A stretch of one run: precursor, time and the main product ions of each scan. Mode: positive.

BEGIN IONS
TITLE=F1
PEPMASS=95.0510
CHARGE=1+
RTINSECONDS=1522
41.0357 64
51.0196 166
55.0510 142
65.0306 112
67.0513 146
77.0351 999
78.0307 104
END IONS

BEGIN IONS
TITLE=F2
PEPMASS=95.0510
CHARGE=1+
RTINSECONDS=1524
51.0194 343
55.0141 50
55.0493 85
65.0338 243
66.0422 35
67.0503 45
68.0461 91
77.0335 999
95.0490 146
END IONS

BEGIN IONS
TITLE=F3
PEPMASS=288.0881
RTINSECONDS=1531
72.0715 999
110.0506 121
127.0242 246
186.9739 263
186.9956 33
270.0438 386
END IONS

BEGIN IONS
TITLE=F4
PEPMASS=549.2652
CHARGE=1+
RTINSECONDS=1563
45.0245 837
57.0574 952
85.0806 549
133.0726 999
173.0940 474
177.0994 540
372.0514 259
439.7828 799
443.2373 968
503.0334 438
528.9978 877
531.2385 359
531.2853 239
532.2617 290
END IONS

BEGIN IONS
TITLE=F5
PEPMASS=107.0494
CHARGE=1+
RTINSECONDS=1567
51.0122 547
65.0284 204
77.0268 999
77.0512 71
78.0322 221
79.0414 88
END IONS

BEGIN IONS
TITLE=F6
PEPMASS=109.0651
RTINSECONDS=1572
41.0324 216
53.0307 277
54.0355 305
54.0514 56
66.0258 195
79.0464 999
79.0718 83
93.0211 94
94.0325 203
END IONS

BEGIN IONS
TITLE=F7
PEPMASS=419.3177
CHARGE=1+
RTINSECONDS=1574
43.0527 215
57.0690 424
71.0839 899
85.1002 719
149.0213 999
198.0789 77
226.0481 37
361.1907 57
362.1591 97
419.3207 196
END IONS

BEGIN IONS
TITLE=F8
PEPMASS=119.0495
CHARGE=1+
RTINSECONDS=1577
58.0643 770
59.0694 370
60.0758 982
62.9271 468
65.0372 999
65.0714 38
73.0828 299
91.0525 507
93.0304 539
END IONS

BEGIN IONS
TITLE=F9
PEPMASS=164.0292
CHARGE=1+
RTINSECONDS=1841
62.9810 745
62.9964 129
71.0574 248
104.0255 999
104.0587 57
116.0301 491
116.0518 65
119.0590 180
121.0868 487
END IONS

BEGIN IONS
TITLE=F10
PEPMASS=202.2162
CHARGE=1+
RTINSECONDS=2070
142.1595 999
184.2062 477
202.2172 432
END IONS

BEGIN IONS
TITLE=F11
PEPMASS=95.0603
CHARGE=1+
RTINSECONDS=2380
41.0418 499
42.0369 86
54.0376 135
55.0555 32
67.0450 43
68.0532 999
78.0377 63
END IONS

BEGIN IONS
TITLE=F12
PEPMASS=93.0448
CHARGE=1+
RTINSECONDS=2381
66.0375 999
END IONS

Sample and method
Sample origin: Homo sapiens
MS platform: 6545 Q-TOF LC/MS
Dose: 10 uL injection
Gradient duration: 120 min
Dataset: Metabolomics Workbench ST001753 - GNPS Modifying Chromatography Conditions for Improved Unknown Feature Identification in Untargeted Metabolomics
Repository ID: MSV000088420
